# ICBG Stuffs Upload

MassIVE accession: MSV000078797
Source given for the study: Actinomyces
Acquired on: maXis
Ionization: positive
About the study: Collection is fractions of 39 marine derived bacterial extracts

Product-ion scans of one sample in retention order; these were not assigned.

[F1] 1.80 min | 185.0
strong (>30%): 98.0 107.0 116.0 125.0 134.0 143.0
medium (5-30%): 65.0 105.0 116.9 118.9 120.7 134.5 135.0 135.5 136.0 139.0 146.0 157.0

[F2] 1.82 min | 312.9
strong (>30%): 134.6 258.9 276.9 277.9 294.9
medium (5-30%): 128.0 164.9 207.0 210.9 230.9 235.9 237.9 238.9 261.0 268.9 287.9 290.4 296.9

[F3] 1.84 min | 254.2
strong (>30%): 198.9 235.0
medium (5-30%): 147.0 157.0 165.9 182.9 185.9 191.9 192.0 195.1 200.9 208.9 216.9 217.9 218.9 222.9 228.8 235.9

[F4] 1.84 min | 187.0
strong (>30%): 64.3 89.9 105.0 107.0 116.0 116.9 117.0 125.0 125.5 134.0 134.5 134.9 135.0 140.0 145.0 155.5 157.0 175.0

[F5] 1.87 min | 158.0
strong (>30%): 80.4 89.0 98.0 98.5 107.0 107.5 108.0 116.0 117.0 125.0 126.0 129.7 134.0 134.5
medium (5-30%): 90.6 125.3 134.9 138.9

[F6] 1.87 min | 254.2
strong (>30%): 45.0 167.1 171.1 180.9 195.1 198.9 208.9 216.9 235.0 235.9 248.9
medium (5-30%): 125.1 135.1 180.9 200.9 212.9 218.9 221.9

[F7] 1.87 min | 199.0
strong (>30%): 139.0 141.0 157.0 157.0 175.0
medium (5-30%): 47.7 120.9 121.0 122.0 122.9 126.6 138.1 140.0 140.9 144.5 159.0 169.0 170.0

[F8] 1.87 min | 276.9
strong (>30%): 56.1 61.3 116.9 132.9 134.9 153.0 155.0 180.9 198.9 208.9 216.9 225.9 230.4 233.9 234.4 234.9 239.9 255.4

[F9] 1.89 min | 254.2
strong (>30%): 122.1 195.1 198.9 200.9 216.9 234.9
medium (5-30%): 65.0 96.4 144.8 155.9 167.1 180.9 196.1 218.9 223.1 233.8 236.0 247.9

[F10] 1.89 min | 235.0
strong (>30%): 104.1 121.0 123.0 129.0 168.9 181.9 185.0 198.9 201.0 208.9 212.9 216.9 220.0 234.9
medium (5-30%): 53.2 132.9 148.0 160.9

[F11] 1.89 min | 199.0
strong (>30%): 121.0 122.9 139.0 141.0 157.0 159.0 175.0
medium (5-30%): 61.9 62.8 100.9 109.0 114.0 122.8 132.0 134.9 140.0 160.0 177.0

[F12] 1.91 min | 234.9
strong (>30%): 132.9 216.9 222.9 235.0
medium (5-30%): 49.6 84.0 158.9 160.9 164.2 168.9 180.9 193.0 194.3 196.9 198.9 199.9 208.9 219.9

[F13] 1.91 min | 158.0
strong (>30%): 89.0 98.0 98.5 107.0 107.0 107.5 112.5 116.0 116.5 116.9 125.0 125.5 130.1 134.0 134.9 135.0 143.0 143.1

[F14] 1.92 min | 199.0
strong (>30%): 52.6 56.1 122.9 134.9 139.0 157.0 175.0 177.0
medium (5-30%): 97.8 104.6 115.2 118.8 121.0 138.9 139.9 158.0 159.0 187.9

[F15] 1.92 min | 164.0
strong (>30%): 78.1 88.9 98.0 104.0 116.0 116.9 120.9 125.0 134.0 139.0 139.0 143.0 152.9
medium (5-30%): 99.5 134.9 157.0

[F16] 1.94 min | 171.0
strong (>30%): 116.9 156.0
medium (5-30%): 62.4 98.5 107.0 115.5 116.0 116.5 118.6 118.6 134.0 134.0 134.9 135.0 153.0 157.0 168.9 171.0

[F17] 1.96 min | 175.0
strong (>30%): 120.9 134.0 139.0 141.5 143.0 149.5 157.0 175.0
medium (5-30%): 49.2 92.6 107.0 110.9 116.0 126.0 144.0 156.5 165.5 173.0

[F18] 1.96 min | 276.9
strong (>30%): 81.8 82.7 107.0 134.9 138.9 153.0 162.9 169.7 180.9 194.9 198.9 216.9 236.9 238.9 265.9
medium (5-30%): 191.1 208.9 248.9

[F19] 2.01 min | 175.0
strong (>30%): 134.0 139.0 157.0 159.0 175.0
medium (5-30%): 56.9 97.7 98.0 106.0 116.0 117.9 127.9 134.9 138.1 140.0 148.9 154.0 161.7

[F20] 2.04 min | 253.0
strong (>30%): 180.9 198.9 208.9 216.9 234.9
medium (5-30%): 52.9 62.7 98.0 127.9 129.3 146.9 153.9 185.9 187.4 194.9 199.9 236.0 239.9

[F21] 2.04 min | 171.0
strong (>30%): 69.0 88.3 90.8 108.0 116.0 116.9 125.0 134.9 136.7 136.9 153.0 154.9 157.0 164.0 171.0
medium (5-30%): 75.7 116.1 146.6

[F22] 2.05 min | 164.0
strong (>30%): 98.0 100.0 104.1 107.0 116.0 117.0 125.0 125.5 128.4 128.9 134.0 134.9 135.0 143.0 147.0 153.0 157.0 164.0

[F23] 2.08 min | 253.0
strong (>30%): 180.9 198.9 216.9 235.0 253.0
medium (5-30%): 67.3 97.1 154.6 194.9 196.9 199.9 200.9 202.4 207.3 213.9 217.9 236.9 239.0

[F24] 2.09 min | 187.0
strong (>30%): 46.1 98.0 99.0 107.5 116.5 117.0 117.9 125.0 125.4 126.0 134.0 134.5 134.9 135.5 151.0 155.5 158.0 161.0

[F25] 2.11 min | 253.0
strong (>30%): 180.9 198.9 216.9 234.9 236.0 253.0
medium (5-30%): 136.0 175.0 176.1 176.9 183.9 186.9 192.9 193.0 198.3 209.9 210.9 221.9

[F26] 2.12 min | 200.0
strong (>30%): 77.7 139.0 141.0 157.0 175.0
medium (5-30%): 71.1 116.9 121.0 125.0 127.0 139.9 141.0 148.7 159.0 159.0 176.0 185.0 196.0

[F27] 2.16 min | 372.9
strong (>30%): 283.9 318.9 336.9 354.9
medium (5-30%): 90.0 134.9 261.9 276.4 280.9 282.4 292.9 299.8 302.9 316.9 319.0 330.9 336.9 346.9

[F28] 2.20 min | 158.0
strong (>30%): 45.4 89.0 90.0 98.0 125.0 134.0 134.5
medium (5-30%): 89.5 107.0 107.0 108.7 112.0 116.0 122.9 125.5 135.0 143.0 145.0

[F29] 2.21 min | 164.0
strong (>30%): 98.0 116.0 116.9 125.0 134.0
medium (5-30%): 85.8 89.0 89.9 96.1 107.0 125.5 126.0 134.5 139.0 143.0 145.9 153.0 155.0

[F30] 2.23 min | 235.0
strong (>30%): 116.0 135.0 183.0 198.9 216.9 222.9 234.9
medium (5-30%): 105.0 121.0 140.9 165.5 168.9 176.9 182.9 186.9 206.0 215.0 228.0

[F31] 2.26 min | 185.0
strong (>30%): 107.0 107.5 116.0 116.5 116.9 125.0 127.9 134.0 134.0 143.0 153.0 155.0 175.0
medium (5-30%): 89.0 139.0 142.2 143.5 154.1

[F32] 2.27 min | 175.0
strong (>30%): 120.9 125.0 139.0 140.0 143.0 157.0 175.0
medium (5-30%): 89.0 89.9 97.0 97.5 107.0 117.5 127.9 137.0 156.5 164.0 174.7

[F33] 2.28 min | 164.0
strong (>30%): 89.0 95.0 100.5 106.1 107.0 107.5 116.0 116.9 120.9 124.9 125.0 126.0 134.0 134.9 143.0 144.0 157.0 164.0

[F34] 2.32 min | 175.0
strong (>30%): 139.0 143.0 157.0 159.0 175.0
medium (5-30%): 70.8 82.9 115.9 116.0 116.9 121.0 125.0 129.5 134.0 134.9 136.9 140.0 141.0

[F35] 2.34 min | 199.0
strong (>30%): 66.3 121.0 122.9 134.9 139.0 157.0 159.0 175.0 177.0
medium (5-30%): 116.3 127.0 140.0 141.0 141.0 160.0 177.0 180.0 189.0

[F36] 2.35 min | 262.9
strong (>30%): 121.2 134.9 153.0 160.7 173.9 185.2 198.9 206.9 216.9 235.0 244.9
medium (5-30%): 98.0 159.2 166.9 180.9 183.0 214.9 239.9

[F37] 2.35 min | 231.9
strong (>30%): 53.2 89.7 136.1 139.0 151.0 156.4 158.9 160.9 175.0 180.9 183.9 187.0 194.9 198.9 200.9 214.9 216.9 216.9

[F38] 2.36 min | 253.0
strong (>30%): 198.9 216.9 235.0 236.0 237.0 252.9
medium (5-30%): 69.8 86.8 138.9 157.0 158.9 178.5 195.9 199.9 208.9 218.9 231.2 238.9

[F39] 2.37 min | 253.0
strong (>30%): 198.9 216.9 235.0 236.9
medium (5-30%): 75.7 130.4 134.0 148.5 180.9 184.9 190.4 198.2 203.9 204.4 222.9 231.9 239.9 253.0

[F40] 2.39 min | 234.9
strong (>30%): 198.9 216.9 234.9
medium (5-30%): 46.4 62.7 121.0 122.7 140.9 158.0 164.9 174.9 178.9 184.9 193.5 194.4 200.9 208.9 215.9

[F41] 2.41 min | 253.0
strong (>30%): 198.9 200.9 208.9 216.9 234.9
medium (5-30%): 88.3 89.4 105.6 128.0 136.9 156.0 168.9 175.0 180.9 182.9 193.0 202.4 253.0

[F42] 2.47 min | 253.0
strong (>30%): 198.9 199.9 200.9 218.9 234.9
medium (5-30%): 54.5 87.0 132.9 157.0 174.0 177.0 190.9 190.9 215.0 216.9 235.9 237.0 253.0

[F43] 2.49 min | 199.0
strong (>30%): 77.7 79.6 92.8 98.0 121.0 123.0 125.0 132.0 138.2 139.0 141.0 142.0 153.0 157.0 157.0 159.0 162.9 175.0

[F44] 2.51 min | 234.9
strong (>30%): 141.1 180.9 186.9 198.9 198.9 212.9 216.9 235.0
medium (5-30%): 51.0 62.1 136.8 157.1 168.8 168.9 178.0 178.9 180.9 222.9

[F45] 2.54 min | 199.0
strong (>30%): 122.9 139.0 141.0 157.0 175.0
medium (5-30%): 54.6 89.7 116.9 121.0 121.9 129.0 131.0 132.0 134.9 137.5 140.4 154.0 155.3

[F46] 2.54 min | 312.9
strong (>30%): 211.6 233.9 258.9 260.9 265.1 273.9 276.9 286.9 290.9 294.9
medium (5-30%): 104.9 113.1 155.9 206.8 220.6 270.5 286.9 299.9

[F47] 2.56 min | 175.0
strong (>30%): 122.9 135.0 138.9 157.0 175.0
medium (5-30%): 55.9 72.6 81.1 100.0 116.0 116.9 118.9 121.0 134.0 136.0 143.0 157.6 160.0

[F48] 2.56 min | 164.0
strong (>30%): 89.0 98.0 116.0 134.0 146.0 155.0
medium (5-30%): 48.6 71.0 89.5 111.0 116.9 125.0 127.9 134.5 134.9 135.0 153.0 164.0

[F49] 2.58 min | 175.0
strong (>30%): 107.0 139.0 141.0 157.0 175.0
medium (5-30%): 57.0 61.6 70.9 100.9 105.1 116.0 116.9 118.9 125.0 134.0 151.0 154.0 159.0

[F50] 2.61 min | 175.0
strong (>30%): 134.0 139.0 157.0 158.0 175.0
medium (5-30%): 52.9 83.5 89.4 107.0 116.0 116.9 117.0 123.0 126.0 132.9 140.0 141.0 160.9

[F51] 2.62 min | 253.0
strong (>30%): 152.0 180.9 187.0 194.9 198.9 199.9 208.9 216.9 217.9 234.9 235.9 253.0
medium (5-30%): 64.2 102.9 105.0 181.9 182.9 183.9

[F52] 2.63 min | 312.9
strong (>30%): 244.9 258.9 276.9 286.9 294.9 312.9
medium (5-30%): 142.8 154.6 195.9 204.9 213.9 230.3 244.4 259.9 260.6 260.9 260.9 263.9

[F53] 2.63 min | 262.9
strong (>30%): 95.0 139.0 164.9 165.0 173.0 187.9 198.9 212.9 216.9 219.0 222.9 223.7 230.9 235.0 244.9 253.0
medium (5-30%): 176.9 237.0

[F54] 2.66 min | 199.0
strong (>30%): 121.0 139.0 139.0 141.0 157.0 158.0 175.0 177.0
medium (5-30%): 52.0 78.8 107.1 116.9 131.8 132.0 134.9 148.9 156.6 159.0

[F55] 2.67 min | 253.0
strong (>30%): 198.9 216.9 234.9
medium (5-30%): 54.6 75.2 141.3 164.0 164.9 177.4 177.9 180.9 181.9 182.9 204.9 208.9 217.9 218.9 237.0

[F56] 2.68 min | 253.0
strong (>30%): 198.9 199.9 207.9 208.9 216.9 218.9 234.9 235.9
medium (5-30%): 83.4 180.9 186.9 194.9 221.9 230.9 236.9 238.9 239.9 253.0

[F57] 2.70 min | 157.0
strong (>30%): 64.6 88.9 98.0 107.0 116.0 125.0 134.0 134.9 140.8 143.0 152.0 157.0
medium (5-30%): 90.0 98.5 107.5 116.9 126.1 140.9

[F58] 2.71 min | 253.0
strong (>30%): 198.9 216.9 235.0
medium (5-30%): 123.0 156.9 164.6 168.9 173.4 177.0 180.9 190.4 192.3 200.9 201.9 203.9 208.9 217.9 253.0

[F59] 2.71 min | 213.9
strong (>30%): 98.0 107.0 107.5 112.0 116.0 116.9 125.0 125.1 126.0 134.0 134.9 136.9 173.0 185.1
medium (5-30%): 105.0 125.5 127.9 175.0

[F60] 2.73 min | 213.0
strong (>30%): 98.0 125.0 134.0 143.0
medium (5-30%): 76.8 84.8 89.0 107.0 107.5 116.0 116.9 121.0 134.9 137.9 139.0 146.0 157.0 164.0
